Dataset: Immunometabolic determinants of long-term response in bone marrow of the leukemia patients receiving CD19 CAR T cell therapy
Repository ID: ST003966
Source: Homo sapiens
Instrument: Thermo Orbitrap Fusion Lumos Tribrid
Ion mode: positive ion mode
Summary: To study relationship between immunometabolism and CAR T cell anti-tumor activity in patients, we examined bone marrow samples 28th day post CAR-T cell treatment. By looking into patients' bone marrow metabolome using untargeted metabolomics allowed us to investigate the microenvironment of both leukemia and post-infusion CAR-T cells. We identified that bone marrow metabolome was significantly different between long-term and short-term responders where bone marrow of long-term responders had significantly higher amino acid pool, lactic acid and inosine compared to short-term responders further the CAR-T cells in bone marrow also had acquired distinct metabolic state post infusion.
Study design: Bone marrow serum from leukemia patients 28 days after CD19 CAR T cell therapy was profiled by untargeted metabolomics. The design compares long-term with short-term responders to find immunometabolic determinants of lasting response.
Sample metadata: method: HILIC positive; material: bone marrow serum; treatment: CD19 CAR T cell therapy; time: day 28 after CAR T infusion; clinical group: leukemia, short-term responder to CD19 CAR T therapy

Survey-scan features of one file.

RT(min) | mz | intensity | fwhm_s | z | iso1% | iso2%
2.20 | 186.222 | 2.0e5 | 10 | - | - | -
2.21 | 124.087 | 1.6e6 | 3 | - | - | -
2.21 | 86.060 | 8.0e5 | 4 | - | - | -
2.21 | 156.138 | 3.2e5 | 75 | - | - | -
2.22 | 381.171 | 1.9e5 | 60 | - | - | -
2.23 | 227.184 | 2.4e5 | 27 | - | - | -
2.24 | 350.158 | 3.8e5 | 57 | 1 | 26 | -
2.24 | 196.144 | 2.7e5 | 79 | - | - | -
2.24 | 157.061 | 2.5e5 | 19 | - | - | -
2.24 | 162.055 | 2.5e5 | 49 | - | - | -
2.25 | 107.049 | 9.5e5 | 5 | - | - | -
2.25 | 151.061 | 2.4e5 | 9 | - | - | -
2.25 | 84.044 | 2.1e5 | 5 | - | - | -
2.26 | 170.071 | 1.1e6 | 40 | 1 | 13 | -
2.26 | 86.060 | 9.7e5 | 3 | - | - | -
2.26 | 367.238 | 1.8e5 | 31 | - | - | -
2.27 | 233.993 | 2.7e5 | 20 | - | - | -
2.27 | 211.993 | 2.4e5 | 11 | - | - | -
2.28 | 339.345 | 1.7e5 | 26 | - | - | -
2.29 | 178.290 | 6.1e5 | 8 | - | - | -
2.29 | 168.982 | 2.4e5 | 43 | - | - | -
2.30 | 104.107 | 9.1e5 | 7 | - | - | -
2.30 | 217.105 | 5.9e5 | 5 | - | - | -
2.30 | 160.965 | 3.7e5 | 15 | - | - | -
2.30 | 261.131 | 3.3e5 | 17 | - | - | -
2.31 | 150.058 | 6.2e5 | 13 | - | - | -
2.32 | 165.983 | 1.8e5 | 35 | - | - | -
2.32 | 199.108 | 6.9e5 | 20 | - | - | -
2.32 | 202.086 | 3.9e5 | 9 | - | - | -
2.32 | 211.004 | 2.2e5 | 14 | - | - | -
2.32 | 219.090 | 2.0e5 | 30 | - | - | -
2.33 | 290.031 | 2.0e6 | 13 | 1 | 14 | -
2.33 | 116.071 | 3.3e5 | 16 | - | - | -
2.33 | 102.055 | 2.9e5 | 18 | - | - | -
2.33 | 288.037 | 2.0e5 | 6 | - | - | -
2.34 | 121.072 | 5.9e5 | 2 | - | - | -
2.34 | 245.174 | 3.2e5 | 16 | - | - | -
2.34 | 137.079 | 1.8e5 | 12 | - | - | -
2.35 | 248.010 | 3.1e5 | 12 | - | - | -
2.38 | 81.045 | 8.2e5 | 100 | - | - | -
2.38 | 178.288 | 6.8e5 | 9 | - | - | -
2.38 | 113.071 | 2.2e5 | 7 | - | - | -
2.42 | 271.026 | 1.1e6 | 14 | - | - | -
2.42 | 362.157 | 3.8e5 | 57 | - | - | -
2.42 | 220.099 | 1.9e5 | 11 | - | - | -
2.43 | 229.999 | 5.1e5 | 14 | - | - | -
2.44 | 97.076 | 8.8e5 | 21 | - | - | -
2.44 | 253.105 | 8.4e5 | 34 | - | - | -
2.44 | 495.328 | 2.0e5 | 37 | - | - | -
2.45 | 338.342 | 6.8e5 | 24 | - | - | -
2.45 | 107.049 | 6.2e5 | 9 | - | - | -
2.45 | 496.383 | 1.7e5 | 12 | - | - | -
2.46 | 209.154 | 5.0e5 | 55 | - | - | -
2.46 | 276.196 | 2.5e5 | 29 | - | - | -
2.46 | 282.279 | 1.9e5 | 16 | - | - | -
2.47 | 246.152 | 2.5e5 | 11 | - | - | -
2.48 | 478.329 | 1.8e5 | 12 | - | - | -
2.49 | 228.196 | 1.4e6 | 70 | - | - | -
2.50 | 285.094 | 1.0e6 | 98 | - | - | -
2.50 | 97.076 | 9.7e5 | 15 | - | - | -
2.50 | 172.133 | 2.9e5 | 27 | - | - | -
2.50 | 234.088 | 2.1e5 | 30 | - | - | -
2.51 | 212.118 | 5.2e5 | 10 | 1 | 17 | -
2.52 | 181.086 | 2.6e5 | 9 | - | - | -
2.52 | 223.097 | 2.1e5 | 11 | - | - | -
2.53 | 104.992 | 2.6e5 | 9 | - | - | -
2.53 | 363.180 | 1.9e5 | 26 | - | - | -
2.54 | 170.118 | 3.7e5 | 13 | - | - | -
2.54 | 394.353 | 2.2e5 | 30 | - | - | -
2.54 | 296.132 | 2.0e5 | 11 | - | - | -
2.55 | 125.071 | 1.1e6 | 16 | - | - | -
2.55 | 178.289 | 7.6e5 | 4 | - | - | -
2.55 | 133.076 | 2.4e5 | 31 | - | - | -
2.55 | 290.269 | 2.2e5 | 10 | - | - | -
2.56 | 107.049 | 1.3e6 | 6 | - | - | -
2.56 | 279.142 | 4.6e5 | 102 | - | - | -
2.56 | 313.118 | 2.0e5 | 76 | - | - | -
2.56 | 310.201 | 2.0e5 | 14 | - | - | -
2.57 | 333.145 | 1.1e6 | 19 | 1 | 19 | -
2.57 | 380.168 | 6.0e5 | 93 | - | - | -
2.57 | 396.347 | 1.9e5 | 20 | - | - | -
2.57 | 506.360 | 1.9e5 | 8 | - | - | -
2.57 | 176.090 | 1.8e5 | 16 | - | - | -
2.58 | 167.056 | 7.4e5 | 10 | - | - | -
2.58 | 396.199 | 1.7e5 | 54 | - | - | -
2.59 | 271.014 | 3.7e5 | 12 | - | - | -
2.60 | 251.185 | 2.6e5 | 85 | - | - | -
2.60 | 499.348 | 2.2e5 | 58 | - | - | -
2.60 | 534.257 | 2.0e5 | 22 | - | - | -
2.60 | 284.092 | 1.8e5 | 26 | - | - | -
2.61 | 264.176 | 3.9e5 | 23 | - | - | -
2.61 | 113.035 | 3.8e5 | 12 | - | - | -
2.61 | 378.170 | 3.7e5 | 31 | - | - | -
2.61 | 264.173 | 3.1e5 | 12 | - | - | -
2.61 | 319.284 | 2.1e5 | 16 | - | - | -
2.61 | 468.389 | 1.9e5 | 6 | - | - | -
2.61 | 225.135 | 1.8e5 | 70 | - | - | -
2.62 | 124.087 | 1.9e6 | 24 | - | - | -
2.62 | 107.049 | 1.5e6 | 4 | - | - | -
2.62 | 262.144 | 6.9e5 | 20 | - | - | -
